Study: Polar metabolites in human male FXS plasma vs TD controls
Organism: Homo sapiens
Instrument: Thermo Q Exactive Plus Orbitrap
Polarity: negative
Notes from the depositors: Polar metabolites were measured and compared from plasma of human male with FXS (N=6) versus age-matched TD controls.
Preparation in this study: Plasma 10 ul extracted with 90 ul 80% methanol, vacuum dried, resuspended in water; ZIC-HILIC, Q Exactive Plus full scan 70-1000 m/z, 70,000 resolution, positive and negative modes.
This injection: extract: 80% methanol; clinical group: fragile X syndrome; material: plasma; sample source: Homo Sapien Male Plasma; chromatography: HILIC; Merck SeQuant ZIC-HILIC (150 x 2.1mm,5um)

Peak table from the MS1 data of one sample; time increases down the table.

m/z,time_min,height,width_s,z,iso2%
239.165,1.98,5.2e5,13,-,-
218.159,1.98,5.1e5,13,-,-
240.173,1.98,5.0e5,12,-,-
197.154,1.98,4.7e5,10,-,-
371.190,1.98,4.6e5,6,1,-
389.270,1.98,3.2e5,11,-,-
239.060,1.98,2.0e5,17,-,-
441.359,1.98,1.7e5,13,-,-
241.574,1.98,1.6e5,7,-,-
405.301,1.98,1.6e5,13,-,-
433.296,1.98,1.5e5,11,-,-
270.208,1.98,1.3e5,6,-,-
269.140,1.99,4.9e5,8,-,-
385.260,1.99,4.3e5,10,1,-
243.033,1.99,3.2e5,6,-,-
505.354,1.99,3.0e5,12,1,-
477.322,1.99,2.3e5,16,1,-
244.138,1.99,2.0e5,6,-,-
508.373,1.99,1.8e5,16,-,-
405.265,1.99,1.8e5,11,-,-
455.339,1.99,1.8e5,11,-,-
345.280,1.99,1.4e5,9,-,-
549.380,1.99,9.9e4,9,-,-
397.224,1.99,8.3e4,6,-,-
182.130,2.01,7.5e5,10,2,-
205.159,2.01,4.8e5,16,-,-
363.254,2.01,2.7e5,10,-,-
407.280,2.01,2.7e5,12,-,-
245.067,2.01,2.6e5,7,-,-
185.154,2.01,2.6e5,6,-,-
467.339,2.01,2.0e5,16,-,-
227.120,2.01,1.6e5,6,-,-
415.216,2.01,1.3e5,6,-,-
294.180,2.01,1.3e5,7,-,-
415.322,2.01,2.6e5,11,-,-
319.264,2.01,2.2e5,9,-,-
451.307,2.01,1.5e5,18,-,-
436.315,2.01,1.5e5,11,-,-
302.176,2.01,1.4e5,9,-,-
276.202,2.01,8.4e4,6,-,-
283.192,2.01,6.6e4,6,-,-
313.120,2.03,6.3e5,9,1,-
763.562,2.03,4.1e5,21,-,-
187.133,2.03,3.2e5,11,-,-
616.472,2.03,2.7e5,24,-,-
761.546,2.03,2.3e5,14,-,-
211.133,2.03,1.8e5,16,-,-
234.064,2.03,1.7e5,7,-,-
136.039,2.03,1.3e5,9,-,-
225.149,2.03,1.3e5,13,-,-
512.269,2.03,1.1e5,9,-,-
453.323,2.04,7.5e5,11,1,-
256.101,2.04,4.1e5,9,-,-
226.157,2.04,3.7e5,10,-,-
614.456,2.04,2.5e5,10,1,-
673.481,2.04,2.1e5,18,-,-
510.253,2.04,9.9e4,9,-,-
364.258,2.04,6.9e4,6,-,-
185.118,2.06,6.6e5,10,-,-
183.138,2.06,5.3e5,10,-,-
193.123,2.06,3.8e5,10,-,-
116.024,2.06,3.4e5,6,-,-
200.094,2.06,2.2e5,9,-,-
184.062,2.06,2.0e5,7,-,-
119.060,2.06,1.9e5,7,-,-
191.093,2.06,1.6e5,7,-,-
341.270,2.06,1.4e5,13,-,-
497.349,2.06,1.3e5,13,-,-
241.084,2.06,1.0e5,3,-,-
429.301,2.06,6.7e5,10,1,-
617.476,2.06,1.5e5,11,-,-
642.487,2.06,1.2e5,16,-,-
82.040,2.08,7.4e5,10,-,-
136.050,2.08,7.0e5,11,-,-
99.019,2.08,5.1e5,10,-,-
157.086,2.08,4.3e5,10,-,-
619.290,2.08,3.6e5,10,1,-
111.055,2.08,2.5e5,10,-,-
164.046,2.08,2.2e5,6,-,-
253.145,2.08,2.0e5,10,-,-
764.565,2.08,1.8e5,18,-,-
139.050,2.08,1.6e5,6,-,-
165.077,2.08,1.5e5,11,-,-
132.019,2.08,1.5e5,6,-,-
196.062,2.08,1.4e5,6,-,-
524.279,2.08,7.1e5,9,1,-
526.295,2.08,3.1e5,10,1,-
229.017,2.08,2.0e5,9,-,-
353.270,2.08,1.5e5,13,-,-
464.315,2.08,1.1e5,11,-,-
588.440,2.08,1.0e5,10,-,-
599.321,2.08,8.9e4,9,-,-
169.123,2.10,8.5e5,11,-,-
236.078,2.10,1.7e5,7,-,-
245.049,2.11,8.3e5,9,1,-
628.326,2.11,3.5e5,10,1,-
507.224,2.11,2.6e5,7,1,-
339.254,2.11,2.0e5,13,-,-
595.290,2.11,1.4e5,10,-,-
462.274,2.11,1.3e5,11,-,-
528.311,2.11,1.2e5,9,-,-
379.286,2.11,8.6e4,11,-,-
327.254,2.11,7.9e4,7,-,-
632.358,2.11,7.5e4,6,-,-
165.040,2.13,6.3e5,10,-,-
385.169,2.13,5.1e5,10,1,-
199.006,2.13,5.1e5,9,-,-
481.314,2.13,2.4e5,17,-,-
222.113,2.13,2.2e5,7,-,-
149.096,2.13,2.0e5,7,-,-
183.102,2.13,2.0e5,11,-,-
155.070,2.13,1.7e5,10,-,-
133.013,2.13,1.5e5,6,-,-
325.239,2.13,9.4e4,18,-,-
121.101,2.13,8.7e4,6,-,-
606.343,2.13,7.1e5,10,1,10
498.290,2.13,5.5e5,8,1,-
630.342,2.13,1.9e5,13,1,-
387.185,2.13,1.8e5,10,-,-
474.263,2.13,1.7e5,10,-,-
496.282,2.13,1.4e5,11,-,-
502.295,2.13,1.4e5,10,-,-
571.346,2.13,1.2e5,11,-,-
498.263,2.13,1.1e5,10,-,-
481.236,2.13,1.0e5,10,-,-
494.266,2.13,9.7e4,11,-,-
493.316,2.13,8.4e4,10,-,-
485.266,2.13,7.5e4,9,-,-
223.007,2.13,7.4e4,6,-,-
385.239,2.13,7.1e4,7,-,-
225.069,2.15,7.4e5,11,2,-
452.279,2.15,6.6e5,10,1,-
167.107,2.15,3.6e5,17,-,-
542.326,2.15,2.8e5,9,1,-
520.342,2.15,2.4e5,11,1,-
483.252,2.15,2.1e5,13,-,-
202.090,2.15,1.8e5,7,-,-
351.254,2.15,1.6e5,16,-,-
239.002,2.15,1.5e5,7,-,-
192.087,2.15,1.4e5,6,-,-
258.118,2.15,1.0e5,9,-,-
387.254,2.15,8.9e4,18,-,-
221.082,2.15,8.4e4,5,-,-
225.059,2.15,5.2e5,9,-,-
463.284,2.15,5.1e5,10,-,-
508.342,2.15,1.3e5,11,-,-
436.283,2.15,1.0e5,9,-,-
574.316,2.15,9.7e4,9,-,-
449.132,2.15,8.4e4,10,-,-
273.135,2.15,7.9e4,16,-,-
78.958,2.17,4.9e5,7,-,-
461.268,2.17,4.3e5,10,-,-
492.310,2.17,2.0e5,13,-,-
564.331,2.17,1.9e5,13,-,-
602.311,2.17,1.8e5,10,1,-
337.239,2.17,1.3e5,20,-,-
518.326,2.18,6.8e5,11,1,-
570.342,2.18,5.0e5,10,-,-
522.357,2.18,3.7e5,10,1,-
559.335,2.18,2.2e5,13,-,-
488.279,2.18,2.1e5,14,1,-
446.291,2.18,2.1e5,11,-,-
579.341,2.18,1.2e5,10,-,-
484.258,2.18,1.2e5,11,-,-
490.295,2.18,1.1e5,10,-,-
393.242,2.18,1.1e5,7,-,-
566.347,2.18,1.1e5,11,-,-
503.301,2.18,9.7e4,11,-,-
131.035,2.20,8.8e5,6,-,-
540.331,2.20,6.1e5,12,1,-
464.278,2.20,5.3e5,11,1,-
155.107,2.20,5.1e5,17,-,-
180.019,2.20,2.7e5,11,-,-
578.311,2.20,2.7e5,10,1,-
156.115,2.20,2.4e5,7,-,-
568.363,2.20,2.3e5,11,1,-
550.316,2.20,2.2e5,11,-,-
504.310,2.20,2.1e5,9,1,-
431.219,2.20,1.9e5,10,-,-
423.252,2.20,1.8e5,13,-,-
119.060,2.20,1.5e5,7,-,-
164.082,2.20,1.4e5,6,-,-
329.234,2.20,1.3e5,14,-,-
174.066,2.20,1.3e5,6,-,-
587.308,2.20,9.1e4,8,-,-
266.090,2.20,8.8e4,10,-,-
152.034,2.20,8.7e4,10,-,-
468.250,2.20,4.4e5,11,1,-
492.250,2.20,1.2e5,10,-,-
229.084,2.20,1.1e5,6,-,-
241.084,2.20,9.1e4,4,-,-
565.334,2.20,7.5e4,10,-,-
327.160,2.20,6.9e4,11,-,-
188.006,2.22,8.9e5,9,-,-
152.995,2.22,5.7e5,10,-,-
79.956,2.22,4.9e5,6,-,-
407.221,2.22,3.1e5,9,-,-
555.342,2.22,2.5e5,10,-,-
79.955,2.22,2.1e5,11,-,-
228.089,2.22,2.0e5,4,-,-
